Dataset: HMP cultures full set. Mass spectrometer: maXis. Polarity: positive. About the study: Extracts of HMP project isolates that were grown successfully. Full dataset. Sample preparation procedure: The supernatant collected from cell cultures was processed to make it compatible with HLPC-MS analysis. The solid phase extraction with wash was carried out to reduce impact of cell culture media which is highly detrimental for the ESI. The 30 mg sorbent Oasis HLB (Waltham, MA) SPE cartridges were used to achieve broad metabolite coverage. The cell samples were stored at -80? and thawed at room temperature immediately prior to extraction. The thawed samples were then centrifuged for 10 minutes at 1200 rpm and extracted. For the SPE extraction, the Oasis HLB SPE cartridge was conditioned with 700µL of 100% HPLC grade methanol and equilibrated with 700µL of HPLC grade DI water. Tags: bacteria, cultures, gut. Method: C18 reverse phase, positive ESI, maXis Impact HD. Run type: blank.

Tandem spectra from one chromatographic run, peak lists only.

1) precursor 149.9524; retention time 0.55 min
[
82.0168[10]
84.9590[5]
105.0653[6]
105.9620[100]
106.9880[8]
107.9591[28]
110.0061[17]
111.0209[6]
120.9905[6]
121.9662[14]
123.9767[5]
128.0195[14]
134.9404[6]
136.9292[6]
136.9931[9]
149.9510[6]
]

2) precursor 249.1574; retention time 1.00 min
[
149.9881[6]
152.0488[5]
154.0264[4]
169.0212[7]
201.0063[4]
233.2205[3]
249.1586[100]
]

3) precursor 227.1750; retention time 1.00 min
[
86.0948[19]
100.1118[30]
145.0503[5]
154.1649[7]
154.9994[4]
175.0242[11]
180.1067[6]
182.9587[6]
184.9718[5]
186.9601[4]
199.1880[5]
209.1687[12]
211.1396[7]
227.1775[100]
]

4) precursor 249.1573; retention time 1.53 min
[
79.0551[13]
130.9986[8]
142.9845[12]
159.0154[10]
193.9504[14]
214.9303[13]
222.9353[6]
232.0318[9]
249.1580[100]
]

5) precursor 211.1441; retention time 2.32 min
[
83.0462[3]
86.0951[5]
102.9714[2]
114.0891[4]
114.9492[3]
138.1262[3]
143.9993[3]
153.0588[2]
154.0731[11]
168.7974[4]
176.9824[3]
182.1023[2]
183.1508[9]
206.9779[3]
211.1454[100]
]

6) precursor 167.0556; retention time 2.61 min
[
84.9586[57]
101.0296[7]
102.9730[12]
125.9879[25]
126.0500[5]
131.0456[7]
133.0157[9]
134.0156[8]
138.0782[4]
139.1213[9]
140.0154[6]
143.9988[16]
147.9796[4]
149.0435[100]
150.0312[5]
151.0225[36]
152.0621[6]
156.9408[7]
164.0293[10]
167.0556[81]
]

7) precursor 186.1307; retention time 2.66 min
[
75.0255[19]
77.0065[5]
79.0210[14]
93.0367[5]
97.9908[4]
100.0783[9]
117.9582[5]
121.0702[5]
123.0428[6]
127.0931[48]
140.1086[6]
145.0786[6]
145.1055[27]
146.1023[11]
146.9611[5]
155.0665[13]
163.1152[100]
164.1123[18]
165.0329[4]
181.1252[20]
183.1322[5]
186.1340[11]
]

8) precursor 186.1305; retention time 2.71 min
[
75.0257[4]
79.0215[9]
86.0954[8]
89.0406[5]
95.0187[4]
99.0584[6]
107.0164[4]
117.0724[4]
127.0938[33]
129.0535[5]
133.0496[4]
145.1046[26]
147.1168[4]
154.0556[6]
157.1344[7]
161.0850[5]
162.1040[5]
163.1141[100]
164.1238[10]
181.1275[30]
184.0896[6]
186.1332[4]
]

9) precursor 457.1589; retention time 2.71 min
[
93.0696[8]
98.9734[6]
140.9639[7]
179.0142[6]
210.9979[6]
214.9344[6]
215.9842[9]
236.0126[8]
257.2169[7]
276.0208[7]
277.1018[6]
281.1593[7]
284.0717[7]
302.0082[7]
323.0341[7]
325.0858[11]
337.0147[10]
349.0367[6]
436.2116[10]
454.7204[13]
455.1553[6]
457.1545[100]
]

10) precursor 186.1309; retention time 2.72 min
[
75.0248[28]
77.0037[5]
79.0166[4]
90.9516[6]
95.0142[4]
107.0595[6]
112.0758[4]
121.0708[8]
127.0920[9]
133.9875[4]
140.1000[4]
145.1046[25]
157.1376[4]
158.0901[7]
161.0131[5]
162.1011[9]
162.9976[5]
163.1116[100]
163.1392[5]
165.1141[5]
181.1255[39]
182.1240[7]
]

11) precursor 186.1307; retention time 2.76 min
[
76.0292[6]
79.0223[8]
93.0349[6]
97.0457[7]
105.9372[7]
108.0558[7]
114.9544[5]
127.0932[39]
128.0952[6]
129.0464[6]
139.0220[6]
140.1104[6]
142.0880[6]
144.0921[6]
145.1055[34]
146.1102[10]
163.1154[100]
163.1401[8]
164.0744[6]
164.1173[20]
181.1249[13]
186.1324[13]
]

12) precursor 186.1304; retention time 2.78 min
[
75.0226[5]
76.9990[4]
77.0288[5]
83.0839[6]
86.0929[7]
93.0362[5]
111.0446[6]
121.0677[6]
125.0634[5]
127.0921[19]
135.0798[5]
145.1045[39]
145.9313[4]
146.1110[8]
152.9490[6]
161.0714[7]
163.1156[100]
164.0752[7]
166.0800[6]
173.0877[7]
181.1252[10]
182.1260[7]
]

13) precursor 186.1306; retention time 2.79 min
[
75.0247[21]
83.0826[5]
84.9552[4]
89.0403[5]
93.0368[5]
97.9937[5]
99.0622[7]
115.0712[4]
127.0915[29]
128.0974[10]
144.0864[5]
145.1016[38]
146.1063[7]
149.0067[5]
158.1165[5]
162.1046[8]
163.1143[100]
164.1119[15]
165.1434[10]
171.0536[6]
181.1135[10]
186.1336[12]
]

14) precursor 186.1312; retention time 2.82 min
[
75.0272[9]
76.0165[5]
79.0217[17]
89.0374[6]
93.0359[5]
97.9922[5]
99.0606[7]
117.0668[4]
127.0953[32]
128.0970[5]
135.0803[10]
141.0665[5]
143.0889[8]
144.8703[7]
145.1044[36]
146.1108[5]
157.1302[5]
163.0468[6]
163.1134[100]
164.1192[28]
181.1256[10]
182.1336[9]
]

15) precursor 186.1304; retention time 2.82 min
[
75.0237[10]
79.0195[4]
93.0361[5]
95.0157[9]
104.0015[8]
108.9403[5]
113.0918[4]
119.0182[6]
127.0950[39]
128.0488[6]
138.0699[4]
145.1054[56]
149.0600[4]
152.0665[6]
153.0337[5]
161.0678[5]
163.0541[5]
163.1157[100]
164.1191[8]
165.1141[6]
174.0520[5]
181.1289[17]
]

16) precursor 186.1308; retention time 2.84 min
[
75.0236[13]
89.0424[9]
95.0127[10]
99.0609[14]
114.0880[5]
116.9767[5]
123.0567[7]
127.0933[29]
128.0966[5]
134.0124[6]
135.0786[6]
139.1128[6]
143.9982[7]
145.1054[37]
146.1099[11]
153.0671[5]
161.0688[5]
162.0059[6]
163.1149[100]
164.1182[16]
181.1235[28]
186.1274[9]
]

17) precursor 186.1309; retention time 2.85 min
[
86.0945[6]
89.0401[12]
93.0389[9]
99.0618[14]
107.0543[9]
123.0999[7]
124.0163[7]
127.0930[43]
140.1062[9]
143.0587[7]
143.0881[8]
145.1042[56]
146.1115[9]
147.1093[7]
149.1285[6]
152.0661[7]
163.0007[6]
163.1154[100]
164.1163[11]
180.0958[6]
181.1270[14]
182.1253[13]
]

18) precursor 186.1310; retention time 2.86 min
[
75.0251[21]
76.0268[8]
81.0188[8]
89.0415[8]
107.0533[7]
114.0894[6]
117.0214[6]
121.0674[5]
127.0911[10]
139.1125[5]
140.0989[5]
143.0050[7]
144.1030[7]
145.1054[36]
147.0765[5]
157.1378[6]
161.0936[10]
163.1141[100]
164.1176[18]
175.0772[8]
181.1241[33]
186.1309[14]
]

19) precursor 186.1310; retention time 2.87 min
[
75.0270[19]
75.0409[8]
77.0056[8]
86.0932[7]
89.0399[9]
95.0175[7]
107.0560[7]
115.0523[7]
120.0474[7]
127.0940[49]
135.0897[7]
144.0646[9]
145.1040[51]
147.1040[6]
149.1677[11]
152.0669[7]
163.1133[100]
164.1130[22]
165.1383[7]
173.0839[15]
181.1282[18]
186.1302[12]
]

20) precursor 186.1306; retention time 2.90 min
[
75.0247[11]
77.0051[7]
79.0191[13]
83.0842[4]
86.0933[4]
99.0613[4]
105.9348[5]
114.0182[5]
117.0746[8]
127.0934[34]
143.0561[4]
145.1054[33]
146.0527[4]
146.1072[13]
162.0608[7]
163.1150[100]
164.1216[20]
166.0731[4]
167.1122[5]
181.1309[13]
182.0760[4]
186.1299[7]
]

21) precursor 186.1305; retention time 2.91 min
[
75.0269[4]
77.0060[6]
83.0856[6]
89.0399[5]
99.0608[10]
101.0353[3]
118.9388[4]
127.0933[43]
135.0889[4]
145.1031[60]
146.1100[5]
163.0711[4]
163.1148[100]
164.1136[12]
181.1258[17]
182.1271[5]
186.1313[19]
]

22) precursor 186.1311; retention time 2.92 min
[
75.0271[14]
79.0199[6]
89.0418[3]
99.0632[5]
101.0349[3]
102.0855[3]
116.9247[4]
127.0931[20]
133.0317[4]
140.1078[3]
145.1039[20]
146.1085[4]
152.0634[4]
157.1378[3]
163.1145[100]
164.1147[4]
181.1269[15]
182.1242[4]
186.1308[13]
]

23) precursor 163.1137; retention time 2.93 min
[
79.0169[54]
92.0317[82]
99.0608[27]
107.0261[45]
116.0320[43]
119.0185[50]
123.0379[39]
125.0986[46]
127.0934[46]
128.0539[36]
136.9527[34]
138.0526[52]
140.0578[100]
145.1049[45]
149.0652[89]
151.0678[61]
]

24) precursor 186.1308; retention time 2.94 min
[
75.0275[15]
79.0181[6]
89.0414[5]
93.0395[4]
99.0652[5]
127.0925[15]
128.0947[10]
134.0549[4]
140.1061[4]
145.1035[31]
146.9956[3]
163.1153[100]
164.1185[16]
173.0767[4]
181.1269[21]
186.1310[12]
]

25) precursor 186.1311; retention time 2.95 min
[
75.0251[21]
79.0221[7]
86.0947[10]
88.9596[7]
89.0453[6]
93.0369[5]
99.0626[8]
100.0682[7]
103.0556[11]
107.0518[8]
114.0953[6]
127.0906[26]
145.1028[55]
146.1050[6]
161.0730[6]
163.1155[100]
164.0723[7]
164.1162[11]
181.1242[19]
182.1268[5]
183.1223[6]
186.1321[9]
]

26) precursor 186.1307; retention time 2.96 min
[
75.0239[15]
78.0051[6]
84.9606[9]
86.0913[7]
98.0481[9]
99.0441[6]
99.0608[7]
103.0576[5]
117.0825[5]
127.0944[34]
130.0728[6]
142.0648[5]
143.0625[6]
145.0439[6]
145.1039[39]
146.1048[8]
152.0670[6]
163.1154[100]
164.1152[14]
181.1252[23]
184.0561[11]
186.1304[12]
]

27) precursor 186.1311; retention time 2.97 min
[
75.0258[8]
77.0038[15]
79.0196[7]
89.0415[14]
99.0603[4]
107.0504[5]
108.0377[6]
114.0906[4]
117.0660[4]
119.9581[5]
123.1200[4]
127.0936[40]
129.0706[5]
145.1019[55]
146.1055[16]
152.0668[5]
163.1143[100]
164.1153[10]
175.0772[6]
181.1285[30]
182.1247[5]
186.1350[10]
]

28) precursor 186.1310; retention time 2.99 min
[
75.0247[25]
79.0211[5]
86.0982[8]
95.0218[4]
99.0585[9]
106.9033[3]
126.0571[3]
127.0931[13]
141.1278[3]
145.1043[38]
161.0414[4]
161.0685[6]
163.1153[100]
164.1193[13]
167.1263[4]
169.0953[3]
173.0803[4]
181.1250[17]
184.0910[5]
186.1311[12]
]

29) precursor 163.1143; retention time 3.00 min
[
79.0558[53]
82.9488[57]
84.9565[48]
117.0613[45]
119.0420[53]
121.0666[34]
127.0989[57]
134.9833[57]
135.0906[41]
137.0570[100]
140.0596[45]
141.0047[29]
142.0563[57]
149.0664[86]
150.9709[22]
151.0634[52]
152.9896[29]
163.1156[38]
]

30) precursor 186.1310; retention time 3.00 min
[
75.0263[10]
83.0835[5]
89.0378[3]
93.0355[4]
97.0479[4]
97.0647[3]
99.0647[7]
103.0573[4]
114.0923[3]
121.0656[8]
127.0949[34]
129.0420[4]
145.1036[34]
145.9557[4]
163.1155[100]
163.9970[4]
164.1148[14]
165.1145[7]
173.0808[4]
181.1283[21]
182.0770[4]
182.1283[4]
]
